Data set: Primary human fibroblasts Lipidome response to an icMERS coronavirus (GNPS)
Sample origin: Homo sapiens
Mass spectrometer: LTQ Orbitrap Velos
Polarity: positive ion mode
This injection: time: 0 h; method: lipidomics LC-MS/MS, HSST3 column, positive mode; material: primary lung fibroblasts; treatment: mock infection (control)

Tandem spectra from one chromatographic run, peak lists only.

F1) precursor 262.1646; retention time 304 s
99.1205 = 9,
113.1193 = 14,
127.1035 = 8,
149.1534 = 4,
185.1847 = 11,
188.1848 = 8,
209.2088 = 4,
217.2173 = 8,
219.1959 = 4,
220.1697 = 5,
227.1721 = 100,
233.2034 = 11,
244.2975 = 37,
245.1729 = 26

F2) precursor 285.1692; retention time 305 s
123.0427 = 12,
138.0965 = 7,
167.0929 = 9,
179.1195 = 12,
197.1758 = 6,
209.1622 = 6,
211.0930 = 7,
225.2440 = 13,
227.1805 = 20,
239.2078 = 28,
243.1512 = 11,
249.1073 = 12,
253.1906 = 100,
267.2109 = 92

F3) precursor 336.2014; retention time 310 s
96.9572 = 8,
99.0649 = 9,
101.1044 = 9,
115.0828 = 9,
123.0398 = 9,
153.1215 = 7,
236.1846 = 5,
273.2552 = 8,
276.1599 = 11,
300.3657 = 6,
301.2366 = 19,
304.1671 = 22,
318.1664 = 100,
319.2438 = 39

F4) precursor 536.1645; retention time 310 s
149.0442 = 51,
167.0548 = 14,
221.0833 = 11,
223.0626 = 10,
225.0415 = 4,
239.0938 = 7,
281.0501 = 60,
299.0606 = 100,
326.9644 = 5,
341.0164 = 9,
344.9749 = 21,
359.0274 = 16,
415.0349 = 48

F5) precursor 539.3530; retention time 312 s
123.0277 = 15,
181.0105 = 21,
215.0478 = 53,
282.0796 = 7,
409.2870 = 9,
411.3466 = 9,
427.2296 = 10,
445.2854 = 58,
463.2362 = 100,
481.3742 = 32,
506.1690 = 26,
507.3871 = 11,
521.3634 = 26,
522.2029 = 86

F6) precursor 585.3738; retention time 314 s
184.1334 = 14,
195.0441 = 13,
207.0612 = 13,
253.0712 = 17,
271.1130 = 23,
283.1050 = 72,
284.1382 = 54,
285.1172 = 13,
315.0534 = 16,
359.1572 = 82,
385.2699 = 28,
467.3776 = 23,
485.4052 = 62,
553.3036 = 100

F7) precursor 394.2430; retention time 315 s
97.1345 = 4,
113.0468 = 5,
123.1384 = 6,
140.9868 = 3,
167.0865 = 3,
209.0980 = 16,
331.3438 = 4,
334.3187 = 3,
343.1743 = 4,
359.3362 = 8,
362.2343 = 7,
376.3385 = 40,
377.2367 = 100,
377.8795 = 4

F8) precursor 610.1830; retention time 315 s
149.0444 = 16,
167.0548 = 5,
221.0835 = 25,
239.0940 = 18,
266.9982 = 4,
281.0505 = 13,
285.0089 = 27,
299.0610 = 21,
344.9753 = 5,
355.0688 = 100,
400.9836 = 11,
415.0356 = 9,
418.9941 = 8

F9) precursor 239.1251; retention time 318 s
163.0648 = 100,
207.0838 = 4,
209.0961 = 22,
221.1166 = 12

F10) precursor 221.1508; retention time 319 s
109.1447 = 5,
123.0958 = 8,
125.1352 = 5,
149.0650 = 5,
151.1451 = 20,
161.0807 = 35,
163.1863 = 12,
165.1580 = 4,
171.1801 = 4,
175.1136 = 12,
177.1775 = 4,
179.1062 = 17,
193.1413 = 11,
203.0978 = 100

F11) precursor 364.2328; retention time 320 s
99.1052 = 14,
111.0314 = 14,
113.0279 = 25,
115.0665 = 13,
123.0280 = 16,
136.9258 = 15,
283.2060 = 13,
301.2150 = 18,
307.2296 = 13,
319.2531 = 17,
329.1941 = 21,
332.2298 = 22,
346.1897 = 100,
347.2529 = 57

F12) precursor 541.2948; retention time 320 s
151.0721 = 6,
163.0721 = 61,
165.0877 = 9,
177.0876 = 8,
195.0981 = 100,
207.0980 = 17,
209.1135 = 7,
239.1242 = 67,
241.1398 = 6,
253.1398 = 5,
271.1504 = 16,
283.1502 = 11,
315.1764 = 5,
541.2938 = 14

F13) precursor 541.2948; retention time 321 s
195.0860 = 3,
239.0924 = 10,
271.1307 = 11,
315.1668 = 19,
477.3032 = 5,
509.3298 = 100,
523.3564 = 4

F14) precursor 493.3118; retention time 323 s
263.2445 = 14,
285.1855 = 18,
361.2081 = 17,
365.2907 = 14,
399.1775 = 24,
417.2268 = 24,
419.2448 = 34,
433.1602 = 30,
435.3485 = 100,
459.2630 = 14,
461.2549 = 62,
463.4597 = 15,
475.2746 = 98,
476.1819 = 33

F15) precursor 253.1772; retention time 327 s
123.0683 = 5,
151.0969 = 8,
183.0886 = 100,
193.1842 = 6,
195.1359 = 9,
207.2182 = 7,
211.1520 = 3,
217.1880 = 7,
221.1705 = 22,
235.1387 = 98,
235.8436 = 8

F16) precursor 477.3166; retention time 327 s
123.0412 = 75,
137.0567 = 68,
181.0824 = 45,
195.0983 = 62,
197.0775 = 48,
197.1142 = 48,
207.0978 = 50,
239.1243 = 45,
253.1398 = 43,
255.1190 = 100,
269.1344 = 46,
271.1078 = 43,
271.1501 = 52,
329.1560 = 43

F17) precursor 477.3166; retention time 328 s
255.1417 = 40,
269.1887 = 27,
271.1311 = 29,
285.2197 = 25,
329.1782 = 22,
345.2441 = 26,
383.2038 = 36,
401.2753 = 27,
403.2685 = 61,
419.3347 = 36,
445.2883 = 55,
459.3373 = 100,
460.3768 = 40,
477.3106 = 72

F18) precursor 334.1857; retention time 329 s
97.0707 = 20,
101.0573 = 23,
109.0099 = 11,
113.0372 = 18,
115.1267 = 21,
123.1156 = 12,
149.1306 = 16,
167.0857 = 12,
169.1450 = 20,
171.1374 = 23,
299.2392 = 22,
302.2271 = 13,
316.2606 = 65,
317.2118 = 100

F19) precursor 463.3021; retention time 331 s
255.2089 = 6,
309.2014 = 5,
315.2466 = 5,
359.3352 = 6,
369.2602 = 14,
387.3043 = 14,
389.2608 = 8,
403.2862 = 16,
405.2573 = 33,
431.2407 = 38,
433.3222 = 14,
444.4623 = 6,
445.3589 = 55,
446.2270 = 100

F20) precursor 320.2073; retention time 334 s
113.1118 = 5,
127.0348 = 4,
167.1104 = 5,
185.0825 = 8,
195.1805 = 5,
227.1705 = 10,
237.2229 = 8,
245.2078 = 12,
267.1822 = 5,
284.3332 = 4,
285.1892 = 31,
288.0441 = 3,
302.2889 = 30,
303.1754 = 100

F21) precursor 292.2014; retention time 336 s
209.1227 = 15,
221.2114 = 100,
222.1939 = 37,
260.1700 = 4,
274.2075 = 27,
275.1774 = 13

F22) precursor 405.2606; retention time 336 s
91.0539 = 100,
92.0578 = 49,
97.0648 = 75,
111.0784 = 39,
113.0593 = 58,
123.0410 = 57,
123.0798 = 79,
139.0714 = 66,
140.1428 = 78,
147.0647 = 48,
149.0958 = 40,
151.0720 = 49,
163.0712 = 48,
292.2000 = 75

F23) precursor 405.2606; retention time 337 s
292.2481 = 16,
331.2175 = 13,
342.1872 = 12,
345.2802 = 13,
347.3039 = 33,
359.2200 = 19,
360.2624 = 53,
361.3101 = 10,
369.1096 = 13,
370.2195 = 9,
373.3083 = 34,
386.3157 = 9,
387.3112 = 100,
388.2152 = 36

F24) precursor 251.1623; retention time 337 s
123.0801 = 7,
149.0593 = 6,
151.0721 = 100,
191.1423 = 3,
221.1501 = 7,
233.1505 = 17,
251.1609 = 74

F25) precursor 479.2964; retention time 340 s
297.3105 = 13,
307.2814 = 12,
367.2430 = 11,
385.3042 = 27,
402.6841 = 11,
403.3356 = 46,
419.2845 = 35,
420.3968 = 12,
421.3184 = 73,
443.4688 = 18,
447.2732 = 52,
460.3828 = 17,
461.3369 = 100,
462.2932 = 25

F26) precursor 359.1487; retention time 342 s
91.0669 = 13,
97.0188 = 7,
127.0060 = 21,
144.9665 = 14,
201.0972 = 4,
219.0254 = 6,
231.0355 = 7,
249.0435 = 33,
251.0749 = 100,
267.0796 = 54,
341.1442 = 47

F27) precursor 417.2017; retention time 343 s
255.2055 = 16,
315.1297 = 64,
329.1747 = 45,
347.2936 = 20,
357.1971 = 14,
359.2842 = 13,
371.2864 = 14,
381.2169 = 17,
382.2220 = 14,
384.4013 = 13,
385.2452 = 30,
398.2931 = 33,
399.2500 = 100,
400.2081 = 31

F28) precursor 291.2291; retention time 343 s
221.1501 = 100,
291.2282 = 86

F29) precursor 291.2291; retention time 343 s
221.1605 = 100,
221.8780 = 7,
233.1878 = 3,
259.1756 = 4,
273.2118 = 16,
274.1804 = 3

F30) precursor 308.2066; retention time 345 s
164.1467 = 5,
180.1609 = 6,
188.2080 = 4,
202.0708 = 6,
224.1721 = 4,
234.1607 = 5,
248.2074 = 5,
250.1847 = 13,
262.2489 = 6,
272.1265 = 9,
276.1944 = 14,
289.3197 = 5,
290.1759 = 100,
291.2553 = 39

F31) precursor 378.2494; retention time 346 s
97.0590 = 9,
99.0781 = 13,
112.9350 = 9,
123.1375 = 6,
139.0561 = 6,
157.1120 = 10,
199.1722 = 6,
315.2571 = 6,
332.3005 = 6,
342.4172 = 6,
343.2210 = 19,
346.2745 = 16,
360.2736 = 56,
361.2154 = 100

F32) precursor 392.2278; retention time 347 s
97.1269 = 13,
99.1148 = 14,
113.0539 = 26,
149.0829 = 21,
279.2295 = 18,
280.2068 = 21,
289.3344 = 14,
290.2896 = 15,
329.3218 = 33,
357.3276 = 34,
360.2336 = 20,
373.3269 = 20,
374.2643 = 98,
375.2083 = 100

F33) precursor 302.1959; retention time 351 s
102.1121 = 6,
157.0554 = 8,
167.1507 = 6,
227.2268 = 4,
239.1868 = 10,
241.2810 = 3,
246.1917 = 15,
267.1981 = 21,
270.2478 = 8,
275.2920 = 19,
284.2512 = 20,
285.1523 = 100

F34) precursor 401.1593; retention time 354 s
119.0245 = 5,
255.2578 = 3,
265.1300 = 100,
313.2673 = 4,
327.2679 = 5,
369.3669 = 5,
371.2766 = 15,
383.2067 = 85,
384.2291 = 5

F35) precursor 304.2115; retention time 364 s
113.0379 = 4,
164.1117 = 4,
204.2210 = 4,
211.1900 = 22,
233.1322 = 10,
244.2240 = 5,
246.2490 = 4,
248.2146 = 5,
251.2014 = 13,
258.2273 = 4,
269.2249 = 19,
272.2600 = 23,
286.2160 = 100,
287.1505 = 61

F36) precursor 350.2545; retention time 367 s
183.1518 = 7,
266.2391 = 15,
276.2969 = 7,
287.1594 = 9,
290.3595 = 7,
292.2462 = 44,
293.2320 = 7,
299.3169 = 7,
308.2675 = 7,
314.2844 = 9,
315.2828 = 8,
318.2496 = 17,
332.2251 = 100,
333.2041 = 33

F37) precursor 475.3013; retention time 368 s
269.1736 = 23,
271.1109 = 18,
343.2325 = 19,
345.3048 = 16,
381.2948 = 16,
387.2921 = 38,
401.2438 = 34,
415.2241 = 27,
417.1478 = 48,
440.3022 = 15,
443.3913 = 50,
457.3008 = 100,
458.3923 = 52,
466.9619 = 21

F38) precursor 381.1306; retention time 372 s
233.2132 = 11,
265.1692 = 26,
267.1574 = 11,
293.2271 = 14,
303.1417 = 11,
304.2309 = 12,
321.1816 = 35,
323.2803 = 20,
335.2129 = 55,
336.2034 = 53,
349.1627 = 22,
362.3264 = 12,
363.2385 = 100,
364.2899 = 21

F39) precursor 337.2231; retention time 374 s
277.1729 = 4,
305.1383 = 10,
319.1920 = 22,
320.2178 = 100,
320.9979 = 3

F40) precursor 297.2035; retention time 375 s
102.0791 = 7,
195.1373 = 8,
196.0775 = 100,
223.2576 = 3,
227.1690 = 4,
237.1753 = 3,
251.2764 = 4,
253.1857 = 23,
261.1762 = 4,
265.1920 = 48,
279.2002 = 33

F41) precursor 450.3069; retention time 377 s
292.2670 = 4,
320.3108 = 6,
373.3330 = 5,
387.2618 = 8,
390.2588 = 8,
391.3641 = 27,
392.2946 = 100,
394.2550 = 5,
405.3914 = 6,
415.3654 = 13,
418.3033 = 19,
432.2223 = 40,
433.3531 = 20,
450.3125 = 20

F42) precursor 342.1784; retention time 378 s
91.0259 = 6,
213.0025 = 19,
250.1638 = 3,
258.1469 = 4,
271.1946 = 4,
282.3408 = 6,
296.2759 = 5,
297.2630 = 6,
306.3560 = 6,
307.2838 = 8,
310.2539 = 10,
323.1209 = 5,
324.3126 = 38,
325.1858 = 100

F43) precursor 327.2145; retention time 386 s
123.0738 = 6,
137.0916 = 6,
169.1052 = 7,
177.1354 = 7,
197.1603 = 8,
227.0963 = 6,
239.2469 = 13,
251.0262 = 31,
253.2086 = 11,
267.2073 = 24,
281.1724 = 9,
291.2244 = 11,
295.1395 = 100,
309.2135 = 67

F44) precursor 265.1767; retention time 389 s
195.0927 = 31,
205.1406 = 4,
219.2307 = 10,
229.1619 = 5,
233.1243 = 100,
237.2020 = 3,
247.1135 = 42

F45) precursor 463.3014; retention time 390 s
157.0080 = 15,
305.1786 = 9,
353.1491 = 11,
369.1706 = 75,
376.3535 = 10,
386.4312 = 8,
387.3587 = 38,
403.2248 = 14,
405.2662 = 48,
418.3334 = 7,
431.2856 = 18,
444.4273 = 13,
445.3304 = 83,
446.1747 = 100

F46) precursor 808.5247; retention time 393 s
199.0847 = 20,
331.2175 = 9,
375.2348 = 5,
533.3619 = 4,
621.4919 = 7,
639.5563 = 7,
709.6298 = 11,
726.4645 = 4,
727.5383 = 100,
728.2123 = 3

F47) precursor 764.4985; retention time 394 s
199.1152 = 19,
331.2207 = 11,
375.3454 = 4,
463.3855 = 3,
577.4702 = 6,
595.4922 = 7,
665.5162 = 9,
683.4905 = 100,
684.1321 = 3

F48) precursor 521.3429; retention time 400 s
123.0560 = 15,
181.1015 = 23,
215.1620 = 80,
295.2467 = 15,
339.2736 = 63,
409.3079 = 15,
411.4056 = 11,
427.4294 = 22,
445.3329 = 92,
461.3263 = 15,
463.2990 = 100,
489.3369 = 88,
503.4215 = 49,
504.3913 = 20

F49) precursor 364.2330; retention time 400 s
139.0723 = 3,
140.1429 = 31,
151.0717 = 3,
164.1067 = 3,
280.1643 = 6,
292.2010 = 17,
346.2475 = 100

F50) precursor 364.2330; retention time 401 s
140.1807 = 3,
248.2318 = 3,
280.2054 = 9,
292.2467 = 28,
306.3023 = 4,
319.3223 = 4,
332.3942 = 5,
345.3565 = 5,
346.2921 = 100,
347.2323 = 16

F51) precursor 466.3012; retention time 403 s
378.2564 = 9,
379.2669 = 8,
390.2362 = 9,
392.3027 = 7,
393.2663 = 8,
406.3143 = 12,
408.2565 = 34,
419.3974 = 32,
420.3245 = 7,
421.2516 = 8,
431.3351 = 7,
434.2874 = 13,
448.3314 = 100,
449.2535 = 41

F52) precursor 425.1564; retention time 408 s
279.2327 = 3,
293.1673 = 4,
309.1786 = 4,
351.2763 = 6,
354.2859 = 6,
355.2610 = 4,
365.2508 = 11,
367.3620 = 4,
379.3303 = 6,
390.2818 = 24,
393.2800 = 8,
406.3526 = 5,
407.3162 = 19,
408.3087 = 100

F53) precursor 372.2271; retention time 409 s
270.1866 = 5,
284.2209 = 3,
288.1462 = 100,
289.0847 = 12,
309.2519 = 4,
312.2456 = 4,
327.1629 = 10,
337.2391 = 6,
340.1852 = 4,
354.1646 = 57,
355.1572 = 53

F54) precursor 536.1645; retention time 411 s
149.0443 = 49,
167.0548 = 15,
221.0834 = 9,
223.0627 = 11,
225.0420 = 4,
239.0938 = 6,
277.1759 = 6,
281.0501 = 59,
299.0607 = 100,
326.9645 = 4,
341.0168 = 8,
344.9750 = 21,
359.0273 = 15,
415.0351 = 46

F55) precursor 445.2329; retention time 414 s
253.2039 = 4,
255.1040 = 7,
295.2487 = 8,
329.1784 = 8,
341.1389 = 5,
371.2009 = 4,
385.2458 = 6,
387.1844 = 5,
407.3646 = 4,
413.2517 = 16,
415.2729 = 6,
427.3078 = 17,
428.2914 = 8,
429.1128 = 100

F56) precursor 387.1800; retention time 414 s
97.0709 = 4,
105.1000 = 100,
119.0407 = 8,
127.0521 = 18,
137.0748 = 3,
145.0588 = 6,
233.1265 = 7,
245.1151 = 6,
263.1190 = 25,
265.1305 = 13,
281.1142 = 66,
281.7295 = 4,
369.2711 = 10

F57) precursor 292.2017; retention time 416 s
164.1403 = 3,
209.1212 = 15,
218.1933 = 2,
221.1144 = 2,
232.1979 = 2,
234.1874 = 1,
236.1820 = 2,
246.2132 = 3,
248.2370 = 2,
260.2057 = 2,
273.3139 = 2,
274.1557 = 28,
275.1286 = 8,
292.2028 = 100

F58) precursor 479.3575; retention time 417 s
273.2894 = 7,
292.2301 = 9,
392.3053 = 100,
403.3463 = 7,
415.2790 = 7,
419.2183 = 9,
421.2509 = 40,
443.3339 = 6,
444.4068 = 6,
447.3077 = 18,
461.3476 = 41,
462.4684 = 61,
470.7917 = 5,
479.3553 = 27

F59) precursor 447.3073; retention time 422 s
105.0693 = 18,
123.1158 = 14,
171.1486 = 31,
181.0227 = 100,
195.0983 = 15,
216.1218 = 18,
241.1391 = 13,
277.1762 = 29,
289.1037 = 85,
333.1911 = 25,
376.2607 = 26,
388.2578 = 21,
400.1924 = 25,
402.2372 = 86

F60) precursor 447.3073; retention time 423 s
141.1142 = 10,
289.1458 = 41,
345.2433 = 12,
360.3382 = 10,
376.3400 = 26,
387.2071 = 24,
388.2661 = 23,
389.3038 = 53,
402.2957 = 23,
411.3616 = 12,
415.2939 = 39,
429.3335 = 77,
430.3422 = 26,
431.1659 = 100
